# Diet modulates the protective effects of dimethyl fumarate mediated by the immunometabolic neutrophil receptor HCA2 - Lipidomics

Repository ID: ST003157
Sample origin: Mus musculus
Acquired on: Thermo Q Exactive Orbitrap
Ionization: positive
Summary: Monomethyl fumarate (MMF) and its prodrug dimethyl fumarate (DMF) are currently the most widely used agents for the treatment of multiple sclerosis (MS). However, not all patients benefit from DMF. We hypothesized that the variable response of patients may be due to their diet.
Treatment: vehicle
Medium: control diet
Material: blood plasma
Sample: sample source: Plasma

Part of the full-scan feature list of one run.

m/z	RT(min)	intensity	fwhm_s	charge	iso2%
766.5724	8.36	4.8e6	17	1	-
2071.8784	8.36	3.2e6	10	-	-
1598.1116	8.36	2.2e6	16	1	-
1669.6052	8.36	2.2e6	14	-	-
1654.0986	8.36	2.1e6	30	-	-
1704.1035	8.36	1.6e6	26	-	-
2027.3997	8.41	9.2e6	14	-	-
1639.5906	8.41	8.5e6	10	-	-
1576.1259	8.41	7.5e6	14	1	53
1572.1220	8.41	7.1e6	12	2	-
1583.1131	8.41	6.9e6	14	-	-
2036.8821	8.41	6.4e6	14	2	-
1623.1152	8.41	5.7e6	14	2	-
1975.9067	8.41	5.1e6	8	1	-
2429.6764	8.41	4.1e6	10	1	-
2378.6973	8.41	4.1e6	12	-	-
2417.6947	8.41	4.0e6	12	-	-
2025.8929	8.41	3.8e6	10	-	-
2431.1835	8.41	2.8e6	12	-	-
2420.6899	8.41	2.7e6	12	-	-
790.5772	8.41	2.3e6	25	-	-
1622.6032	8.41	1.3e6	21	-	-
1985.8915	8.46	8.7e6	12	2	-
1406.1375	8.46	6.3e6	12	1	-
1975.4061	8.46	5.7e6	12	1	-
2039.9056	8.46	5.1e6	15	-	-
2453.6760	8.46	4.8e6	15	1	-
2443.6764	8.46	3.7e6	12	1	-
685.5584	8.46	3.3e6	12	1	-
1220.3413	8.46	3.1e6	26	2	-
2014.9019	8.46	3.0e6	14	2	-
818.0551	8.46	2.6e6	14	-	-
1626.1292	8.46	2.5e6	14	-	-
2419.1861	8.46	2.5e6	12	2	-
1668.1024	8.46	2.4e6	21	1	-
716.5560	8.46	2.1e6	21	-	-
1531.6181	8.46	2.0e6	12	-	-
2019.8872	8.46	2.0e6	14	-	-
1934.3984	8.46	1.9e6	12	1	-
1535.1513	8.50	8.1e6	15	1	46
2454.1881	8.50	6.0e6	12	-	-
1584.6234	8.50	4.4e6	12	1	-
1180.3333	8.50	4.0e6	17	2	-
1596.1234	8.50	3.9e6	16	1	-
776.5764	8.50	3.5e6	15	-	-
2402.6817	8.50	3.3e6	16	-	-
1999.4021	8.50	3.1e6	12	2	-
2028.9078	8.50	3.1e6	12	-	-
2040.4057	8.50	3.1e6	12	1	-
2049.9032	8.50	2.9e6	12	2	-
1585.1252	8.50	2.7e6	12	-	-
1233.8436	8.50	2.7e6	21	-	-
1647.1117	8.50	2.3e6	25	2	-
2465.6764	8.50	2.2e6	12	1	-
2001.4026	8.50	1.7e6	22	-	-
1653.0928	8.50	1.6e6	30	-	-
1244.8403	8.56	4.1e6	12	-	-
1557.1294	8.56	2.7e6	12	-	-
764.5594	8.56	2.3e6	14	-	-
2011.9012	8.56	1.3e6	22	-	-
1687.1439	8.61	6.2e6	14	-	-
599.5016	8.61	5.5e6	14	-	-
625.5171	8.67	6.6e6	16	1	-
805.6189	8.67	6.1e6	25	-	-
1611.1105	8.73	8.0e6	11	-	-
796.5821	8.73	6.9e6	13	1	-
872.5361	8.73	5.1e6	17	-	-
1656.1099	8.73	2.1e6	13	-	-
1520.2064	8.78	5.9e6	14	1	-
1195.3272	8.78	3.6e6	10	2	-
793.5529	8.78	1.9e6	24	-	-
2359.1831	8.83	9.6e6	10	-	-
2346.1883	8.83	9.1e6	10	2	-
2359.6856	8.83	8.9e6	10	-	-
1591.5899	8.83	6.8e6	14	1	-
1965.8978	8.83	5.5e6	14	-	-
1957.8995	8.83	5.0e6	17	-	-
1184.3385	8.83	3.3e6	14	2	-
575.5010	8.83	2.9e6	33	-	-
767.5765	8.83	2.2e6	18	-	-
2352.1666	8.83	1.1e6	14	-	-
1572.0980	8.89	8.3e6	14	-	-
1990.3981	8.89	7.7e6	10	-	-
1968.4083	8.89	7.7e6	14	-	-
2382.1813	8.89	7.3e6	10	-	-
1606.0956	8.89	3.9e6	18	-	-
2372.1836	8.89	3.6e6	14	-	-
2307.6701	8.89	2.9e6	29	-	-
2362.6788	8.89	1.9e6	14	-	-
2327.6683	8.89	1.6e6	26	1	-
768.5906	8.96	5.9e6	14	-	-
1563.1116	9.01	5.6e6	17	-	-
1501.1137	9.01	5.4e6	22	-	-
1490.1120	9.01	3.9e6	23	1	-
818.5995	9.01	2.9e6	40	-	-
2332.6769	9.01	2.8e6	28	1	-
1580.6043	9.01	2.3e6	36	-	-
758.4562	9.06	7.4e6	19	-	-
2288.2003	9.06	7.3e6	12	-	-
1921.9225	9.06	5.4e6	15	-	-
758.4162	9.06	3.3e6	12	-	-
1516.9702	9.12	8.5e6	12	-	-
1916.8921	9.12	7.6e6	15	2	-
1517.2958	9.12	7.2e6	12	-	-
705.5874	9.12	6.7e6	30	1	-
1914.3766	9.12	6.7e6	12	1	-
1914.8923	9.12	6.3e6	12	-	-
379.0267	9.12	5.9e6	12	2	-
2675.9564	9.12	5.4e6	12	-	-
379.2773	9.12	5.0e6	12	-	-
2676.4639	9.12	4.0e6	12	-	-
2294.6732	9.12	2.9e6	12	-	-
260.2276	9.12	2.4e6	12	-	-
260.2989	9.12	2.0e6	12	-	-
255.2387	9.12	1.1e6	12	-	-
2308.6806	9.16	9.1e6	22	2	-
1159.3313	9.16	7.4e6	16	2	-
1527.1148	9.16	6.9e6	25	2	-
1558.0995	9.16	5.8e6	15	-	-
1148.8439	9.16	5.6e6	15	-	-
1935.8853	9.16	4.3e6	19	-	-
796.5214	9.16	3.9e6	25	1	-
1149.3419	9.16	3.3e6	15	-	-
1563.6219	9.16	2.9e6	36	-	-
1926.8879	9.16	2.9e6	12	-	-
2306.1713	9.16	2.1e6	12	-	-
1540.6220	9.21	9.2e6	16	1	-
1172.3379	9.21	9.2e6	16	2	-
1955.9126	9.21	8.1e6	22	1	-
2334.6903	9.21	5.9e6	13	2	-
2312.6965	9.21	4.8e6	19	1	69
2325.1913	9.21	4.4e6	19	-	-
1933.4159	9.21	4.3e6	19	1	-
1941.9014	9.21	4.2e6	19	-	-
1576.6239	9.21	3.3e6	16	2	-
2313.1926	9.21	2.9e6	19	-	-
1946.8931	9.21	2.5e6	36	1	-
1952.9020	9.21	1.4e6	22	-	-
2347.7012	9.26	7.5e6	16	1	-
1566.6428	9.26	6.3e6	10	1	-
2349.2060	9.26	6.2e6	13	2	-
2326.7073	9.26	5.8e6	16	-	-
2361.7052	9.26	4.4e6	10	-	-
1970.4202	9.26	4.3e6	14	-	-
1933.9131	9.26	3.9e6	19	-	-
1581.6103	9.26	3.8e6	22	2	-
651.5315	9.26	3.7e6	13	-	-
2351.6916	9.26	3.7e6	10	-	-
1981.9270	9.26	2.2e6	14	-	-
1585.6165	9.26	1.9e6	14	2	-
1967.9104	9.26	1.8e6	10	2	-
1550.1153	9.33	9.5e6	17	1	-
1185.3444	9.33	7.1e6	16	2	-
1969.9269	9.33	6.0e6	14	-	-
816.5899	9.33	5.8e6	13	1	-
1604.1645	9.33	5.0e6	13	1	-
1589.1309	9.33	4.7e6	17	-	-
577.5189	9.33	3.8e6	13	-	-
1198.3536	9.33	3.6e6	13	1	-
1590.6483	9.33	3.2e6	14	-	-
1612.1312	9.33	2.7e6	13	-	-
1960.9007	9.33	2.6e6	16	-	-
717.5912	9.38	6.8e6	13	1	-
846.5968	9.38	5.5e6	17	1	-
874.5551	9.38	5.4e6	13	-	-
848.5371	9.38	5.2e6	13	-	-
1614.1419	9.38	2.8e6	17	1	-
1633.1218	9.38	2.4e6	25	-	-
822.5390	9.38	2.2e6	17	-	-
1573.1002	9.38	2.1e6	16	-	-
829.6765	9.38	1.4e6	17	-	-
1602.1420	9.43	1.9e6	13	-	-
868.6436	9.48	3.2e6	18	1	-
1558.1618	9.48	2.5e6	21	-	-
575.5020	9.55	8.5e6	15	1	-
1549.1920	9.55	5.8e6	12	-	-
1588.2103	9.55	5.5e6	15	1	-
1645.1168	9.55	5.0e6	15	1	-
751.5989	9.55	4.4e6	15	-	-
1639.1543	9.55	2.7e6	18	-	-
1576.1649	9.61	8.4e6	18	1	50
1695.1353	9.61	7.7e6	14	1	90
1618.1745	9.61	6.7e6	18	1	71
1499.1725	9.61	5.8e6	15	-	-
1602.1796	9.61	5.3e6	14	1	-
1796.0972	9.61	4.9e6	14	1	63
1662.1522	9.61	4.9e6	18	1	49
341.3041	9.61	3.0e6	12	-	-
1600.1624	9.61	2.9e6	14	1	-
1699.1652	9.61	2.1e6	14	-	-
1629.1905	9.61	8.2e5	14	-	-
1551.1509	9.68	8.7e6	14	1	18
860.6162	9.68	7.9e6	21	1	-
1519.1812	9.68	7.1e6	11	-	-
601.5186	9.68	5.2e6	14	1	-
1501.1204	9.68	4.7e6	14	-	-
1530.1453	9.68	4.2e6	14	1	-
1693.1233	9.68	3.0e6	18	1	-
1637.0900	9.68	2.9e6	11	-	-
1495.1465	9.68	1.8e6	14	1	-
